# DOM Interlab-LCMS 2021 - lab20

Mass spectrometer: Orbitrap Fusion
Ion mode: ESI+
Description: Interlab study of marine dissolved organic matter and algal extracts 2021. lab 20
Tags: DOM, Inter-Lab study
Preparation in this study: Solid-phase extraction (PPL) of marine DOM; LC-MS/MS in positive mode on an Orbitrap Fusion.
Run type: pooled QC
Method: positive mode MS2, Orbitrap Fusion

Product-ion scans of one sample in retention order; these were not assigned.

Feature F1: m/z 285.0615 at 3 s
141.020 11
159.031 10
166.069 3
185.010 43
192.908 6
199.073 6
203.020 100
210.919 15
211.108 6
220.903 37
221.030 34
226.036 10
238.913 17
243.920 9
257.066 31
282.228 7
285.060 31

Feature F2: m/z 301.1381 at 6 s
124.948 5
148.088 5
184.832 5
185.807 6
194.221 10
203.021 12
209.773 6
226.890 11
227.021 11
244.919 12
278.101 12
301.138 100

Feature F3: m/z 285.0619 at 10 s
141.020 9
159.031 14
185.010 48
192.909 23
202.893 10
203.020 97
210.880 12
210.919 17
220.903 100
221.030 25
226.035 9
233.897 36
238.875 12
238.913 24
243.919 11
257.066 27
261.891 19
285.061 41

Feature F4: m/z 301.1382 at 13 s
148.023 8
148.028 8
148.033 15
148.039 12
148.044 13
156.993 14
175.003 11
190.870 10
208.881 58
218.992 15
226.891 68
236.875 77
249.906 8
253.877 9
254.845 10
254.886 100
257.044 22
301.138 39

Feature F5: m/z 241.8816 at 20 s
131.973 60
133.988 8
138.982 54
148.028 8
148.034 12
148.041 8
149.983 27
154.977 65
156.993 100
159.967 39
172.988 35
175.003 75
177.978 32
190.998 9
198.019 74
200.982 13
208.881 13
218.992 61

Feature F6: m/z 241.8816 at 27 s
128.998 9
131.973 62
138.982 42
148.034 13
148.041 10
148.047 8
149.983 23
154.977 68
156.993 100
159.967 29
172.988 40
175.003 70
177.978 25
190.998 8
198.019 71
200.982 10
208.881 13
218.992 57

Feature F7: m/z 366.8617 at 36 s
148.009 7
148.020 11
148.027 16
148.033 26
148.040 24
148.046 22
148.053 12
162.995 14
220.932 100
230.983 9
253.882 7
279.034 7
285.062 7
299.063 7
300.010 7
332.060 8
353.003 9
356.242 7

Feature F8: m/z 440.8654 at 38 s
158.962 53
172.971 19
184.971 27
223.095 20
226.949 34
275.002 81
278.998 28
280.001 48
301.348 20
305.012 30
310.011 60
330.851 39
335.023 100
339.018 36
340.021 26
417.815 19
435.384 21
439.015 20

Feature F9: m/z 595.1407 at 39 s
186.967 7
216.977 8
276.997 24
307.007 5
337.018 52
355.028 3
365.101 38
397.038 13
433.015 7
527.153 100

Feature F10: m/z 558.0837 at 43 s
173.959 5
185.959 5
186.966 3
199.974 5
203.969 22
215.969 10
233.979 14
275.989 29
276.997 16
320.016 4
336.009 7
337.018 12
338.026 4
396.030 100

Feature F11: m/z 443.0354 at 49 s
148.019 4
148.025 5
148.030 4
148.036 11
148.042 5
148.048 5
287.977 100
305.987 56
323.999 3
329.988 4
365.986 7
383.997 6
402.008 17
420.018 61
438.030 3

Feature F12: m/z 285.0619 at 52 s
141.021 15
159.031 19
185.010 50
192.908 25
193.084 10
202.893 12
203.020 100
210.919 14
220.903 75
221.030 25
233.897 29
238.874 13
238.913 25
256.887 9
257.066 51
261.891 21
268.874 9
285.061 46

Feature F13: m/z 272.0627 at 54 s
146.021 11
148.027 14
148.033 18
148.040 14
148.046 14
152.055 26
155.026 22
182.031 23
185.010 45
189.959 16
191.036 31
192.908 25
200.042 18
203.020 100
207.970 15
220.881 33
221.031 34
248.876 13

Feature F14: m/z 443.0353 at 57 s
148.020 3
148.026 5
148.032 6
148.039 7
148.045 5
148.051 3
287.977 100
305.988 57
329.988 3
365.987 5
383.997 7
402.008 19
420.018 65
443.034 3

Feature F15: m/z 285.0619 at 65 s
141.021 17
159.031 14
174.898 8
185.010 44
192.909 28
202.893 11
203.020 100
210.919 13
215.140 8
220.903 77
221.030 35
226.036 14
233.896 13
238.874 11
238.914 28
257.067 40
261.884 9
285.061 32

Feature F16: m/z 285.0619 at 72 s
141.021 14
159.031 22
185.010 49
190.916 8
192.909 37
198.115 8
202.894 15
203.020 100
210.880 10
210.919 17
220.903 82
221.031 44
226.035 9
233.897 20
238.875 17
238.914 32
257.066 39
285.062 25

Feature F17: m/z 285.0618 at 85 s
141.021 16
159.031 12
174.899 10
185.010 48
192.908 32
202.892 17
203.020 100
210.919 20
220.903 79
221.031 38
222.966 9
226.035 14
235.993 9
238.877 9
238.914 22
243.919 12
257.066 45
285.061 37

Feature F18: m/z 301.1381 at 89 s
121.979 5
138.895 5
147.162 6
152.055 19
162.050 11
208.881 19
215.867 11
226.891 21
236.875 31
254.884 40
276.062 10
301.138 100

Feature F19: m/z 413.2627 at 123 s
129.997 5
144.036 4
148.026 12
148.031 8
148.036 29
148.046 13
164.811 8
186.190 7
189.901 8
210.854 8
211.024 10
232.291 8
301.136 9
353.951 7
361.340 7
366.833 8
371.890 9
413.261 100

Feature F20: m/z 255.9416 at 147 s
123.018 15
148.026 36
148.036 100
148.046 39
148.051 29
155.972 16
156.009 73
176.936 35
182.080 16
191.878 28
197.066 27
210.059 27
212.825 26
213.757 27
228.910 31
232.926 49

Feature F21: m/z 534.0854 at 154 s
194.077 100
278.000 46
279.002 41
340.006 13

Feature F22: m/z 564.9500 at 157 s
140.015 13
246.983 5
263.986 12
264.993 8
283.004 5
327.947 17
338.025 3
343.968 5
345.958 3
350.951 7
402.993 20
408.937 11
421.003 9
425.940 3
448.944 51
466.955 19
489.969 4
564.948 100

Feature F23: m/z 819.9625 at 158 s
140.015 5
263.985 3
264.993 3
327.947 6
402.993 10
408.937 6
421.003 4
448.944 26
466.955 11
564.948 100
605.975 6

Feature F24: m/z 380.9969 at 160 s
193.070 3
194.077 47
213.982 5
231.992 23
248.014 7
250.003 9
266.024 6
293.964 5
311.975 52
329.985 100
334.990 11
339.969 6
347.996 4
353.000 12
357.980 29
380.995 5

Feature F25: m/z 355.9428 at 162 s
131.059 42
140.014 20
159.827 19
201.226 32
245.927 34
255.105 33
263.986 74
309.897 100
332.914 39
355.942 46

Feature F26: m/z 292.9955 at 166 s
148.017 15
148.023 22
148.030 32
148.037 59
148.044 31
148.050 22
148.056 12
179.985 100
200.916 17
203.001 69
205.964 14
207.980 20
223.974 29
225.001 11
228.910 23
229.071 13
251.882 17
251.969 15

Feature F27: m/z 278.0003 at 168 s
131.995 9
150.006 24
168.016 8
169.931 31
173.021 17
186.002 11
193.011 8
198.001 9
207.002 8
209.006 9
211.045 16
213.920 64
216.011 8
231.930 10
234.021 17
236.936 18
237.024 12
277.999 100

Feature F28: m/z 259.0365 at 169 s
150.982 6
156.009 7
157.013 6
158.006 8
166.944 21
174.021 5
184.954 18
192.031 54
194.938 52
210.041 100
212.949 30
217.954 37
228.052 13
233.056 12
235.965 9
236.020 45
254.031 39
259.036 11

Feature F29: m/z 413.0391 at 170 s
208.003 39
226.014 3
268.039 10
325.060 100
341.054 3
343.070 21

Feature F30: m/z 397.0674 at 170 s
174.021 3
180.063 5
192.031 58
210.041 100
218.010 5
228.052 13
233.057 13
236.020 78
254.031 84
259.036 17
277.046 8
327.098 37
353.077 9
397.066 43

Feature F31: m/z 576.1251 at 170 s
192.031 10
210.041 13
218.010 4
236.020 34
254.031 27
259.036 4
327.098 22
353.077 7
397.066 100
415.077 15
438.093 12

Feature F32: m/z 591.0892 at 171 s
206.995 11
219.019 10
225.006 6
267.031 8
271.026 8
282.042 19
285.041 8
296.057 21
310.036 57
311.020 6
323.044 18
324.053 19
327.039 8
328.047 100
340.046 65
341.054 7
368.041 17
412.030 69

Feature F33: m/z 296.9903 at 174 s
158.926 13
176.936 28
189.992 15
191.104 10
191.878 15
204.930 23
206.995 10
208.003 12
214.915 11
232.926 100
233.982 15
250.936 46
252.994 10
253.877 14
255.941 35
256.260 86
273.841 12
275.007 10

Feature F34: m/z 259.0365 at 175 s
166.944 41
184.954 36
192.031 8
194.938 100
202.964 7
207.873 5
207.970 4
210.041 13
212.949 64
217.954 66
225.884 4
235.965 16
236.020 7
254.030 6

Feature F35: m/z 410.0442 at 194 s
148.020 5
148.027 7
148.033 8
148.039 9
148.045 7
148.052 5
155.032 5
156.009 21
188.011 5
212.047 5
236.022 8
237.030 5
239.009 11
253.024 13
254.033 28
255.040 100
256.017 13
410.043 90

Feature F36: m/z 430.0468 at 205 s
147.997 8
148.008 6
148.019 14
148.025 18
148.031 22
148.037 41
148.043 21
148.049 21
148.055 11
178.978 9
248.776 9
274.035 16
300.787 10
347.814 15
371.919 9
383.923 9
415.176 10
430.046 100

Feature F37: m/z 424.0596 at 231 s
148.024 7
148.029 5
148.034 13
148.041 6
148.046 6
148.051 7
153.054 4
156.009 12
175.030 6
192.063 8
209.025 6
233.035 4
235.051 28
239.000 4
251.045 100
400.793 4
408.002 5
424.058 38

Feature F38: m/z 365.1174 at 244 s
148.019 9
148.025 13
148.030 11
148.036 25
148.041 10
148.047 12
148.052 10
150.020 4
152.055 17
153.052 9
153.058 13
204.113 8
260.812 7
294.172 4
328.824 7
328.965 7
329.727 7
365.116 100

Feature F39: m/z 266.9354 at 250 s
121.063 11
141.021 12
148.037 14
149.058 7
159.031 16
174.898 7
185.010 38
192.909 14
202.893 7
203.020 100
208.026 9
210.919 14
220.903 35
221.031 39
226.036 32
238.913 8
243.919 10
244.047 7

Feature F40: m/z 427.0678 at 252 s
178.977 23
179.985 27
191.985 59
194.000 34
196.987 16
203.000 14
209.995 33
224.010 28
228.005 9
233.011 6
242.021 100
251.021 27
265.036 7
270.015 17
293.031 5
330.051 44
344.030 6
358.046 53

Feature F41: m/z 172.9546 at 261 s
122.018 20
125.959 8
126.923 10
126.960 4
130.965 8
131.928 43
131.973 10
132.002 8
145.033 6
148.036 5
148.975 12
149.938 100
149.976 8
150.012 16
154.988 11
155.068 5
167.949 11
172.954 41

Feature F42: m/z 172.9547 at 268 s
122.018 22
125.960 12
126.923 12
130.965 9
131.928 38
131.965 5
131.973 9
132.002 8
145.034 8
148.035 5
148.975 11
149.939 100
149.976 8
150.012 14
154.988 13
155.068 5
167.949 11
172.954 47

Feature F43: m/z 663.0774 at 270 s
140.015 12
148.025 5
148.030 5
148.036 11
148.042 5
148.047 5
156.010 82
179.068 7
225.066 7
227.091 7
235.051 18
256.018 100
332.055 5
380.069 15
390.053 13
408.064 50
563.067 11
663.075 8

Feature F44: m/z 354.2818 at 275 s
148.025 10
148.030 10
148.036 24
148.042 8
148.047 10
148.052 9
174.898 12
175.131 41
192.908 16
193.141 9
220.903 12
233.172 10
248.898 61
266.908 20
271.913 16
289.925 8
308.896 12
309.223 100

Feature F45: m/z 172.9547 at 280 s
122.018 23
125.959 9
126.923 14
126.960 4
130.965 10
131.928 45
131.973 9
132.002 8
145.033 8
148.036 6
148.975 14
149.939 100
149.977 7
150.012 19
154.988 13
155.068 6
167.949 11
172.954 45

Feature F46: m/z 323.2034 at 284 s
131.069 100
146.017 3
184.885 3
249.256 3
259.082 3
260.913 3
276.850 4
282.218 18

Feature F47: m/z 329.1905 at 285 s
151.080 1
180.886 1
190.870 1
208.881 7
226.891 11
231.896 1
236.875 4
246.860 1
249.906 1
250.822 1
254.885 5
259.891 1
264.870 14
277.901 1
282.880 8
287.885 5
305.897 3
329.190 100

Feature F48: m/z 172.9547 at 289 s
122.018 28
125.960 8
126.923 12
130.965 12
131.928 48
131.965 5
131.973 10
132.002 13
145.034 9
148.034 7
148.975 14
149.939 100
149.976 8
150.012 21
154.988 11
155.068 5
167.949 10
172.954 54

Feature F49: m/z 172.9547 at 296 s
122.018 23
125.959 10
126.923 11
130.965 10
131.928 41
131.966 6
131.973 10
132.002 9
145.034 7
148.033 4
148.039 4
148.975 15
149.939 100
149.976 9
150.012 20
154.988 9
167.949 10
172.954 47

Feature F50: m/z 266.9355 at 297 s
141.021 16
148.037 9
159.031 21
167.068 41
174.899 6
185.010 49
192.909 12
202.893 5
203.020 100
208.026 9
210.919 9
215.925 5
220.903 33
221.031 35
226.036 40
238.914 11
243.919 9
244.046 6

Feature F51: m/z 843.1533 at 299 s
156.010 14
167.068 7
235.051 23
267.077 14
390.054 4
422.079 100

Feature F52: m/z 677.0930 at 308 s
140.015 20
143.026 4
149.004 4
156.009 67
158.025 9
167.068 95
193.083 9
208.094 20
227.091 8
256.018 56
267.077 44
273.078 4
286.028 4
390.054 17
422.079 100
577.081 10
642.686 3
677.092 5

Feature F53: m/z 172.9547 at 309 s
122.018 26
125.959 9
126.923 12
130.965 15
131.928 40
131.973 7
132.002 12
145.034 8
148.032 4
148.039 4
148.975 16
149.939 100
149.977 10
150.012 23
154.988 9
155.068 5
167.949 10
172.954 45

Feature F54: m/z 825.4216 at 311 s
148.021 4
148.026 7
148.031 5
148.037 15
148.043 6
148.048 6
148.053 5
304.261 4
305.796 4
342.901 4
437.336 8
455.347 100
455.384 6
473.356 5
558.597 4
634.682 4
649.388 6
779.841 5

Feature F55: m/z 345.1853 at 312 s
186.144 1
187.154 1
208.880 6
226.891 9
249.125 2
249.906 2
257.881 2
272.921 2
273.164 39
280.864 6
303.881 3
303.918 2
323.799 1
345.184 100

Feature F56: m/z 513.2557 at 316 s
137.058 42
148.023 13
148.028 17
148.033 24
148.040 18
148.045 17
148.050 11
156.009 14
178.120 24
206.115 14
223.141 17
224.125 16
241.040 13
241.152 100
245.971 9
377.202 39
417.067 9
479.316 9

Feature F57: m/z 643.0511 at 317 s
156.009 6
322.061 10
323.069 15
324.076 16
325.084 29
340.071 12
388.037 2
415.118 6
416.125 2
479.079 4
486.031 3
488.046 71
495.073 6
549.992 3
643.049 100

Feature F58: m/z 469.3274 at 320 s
135.115 9
148.021 11
148.026 14
148.031 13
148.038 29
148.043 14
148.049 12
148.054 10
153.069 3
204.943 7
244.210 8
262.257 9
282.715 6
311.115 7
340.315 7
364.133 7
378.826 8
469.326 100

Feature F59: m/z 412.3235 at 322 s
148.019 8
148.024 12
148.030 10
148.036 25
148.042 13
148.048 13
148.053 10
175.131 42
204.955 6
210.920 6
233.172 22
246.838 6
251.183 9
255.236 6
258.768 5
334.676 5
367.265 100
412.323 9

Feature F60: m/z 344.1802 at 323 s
135.893 2
148.021 8
148.027 10
148.032 15
148.039 14
148.044 12
148.050 8
148.056 5
209.180 3
217.879 5
256.879 21
272.035 5
279.895 12
303.154 5
332.921 4
344.179 100
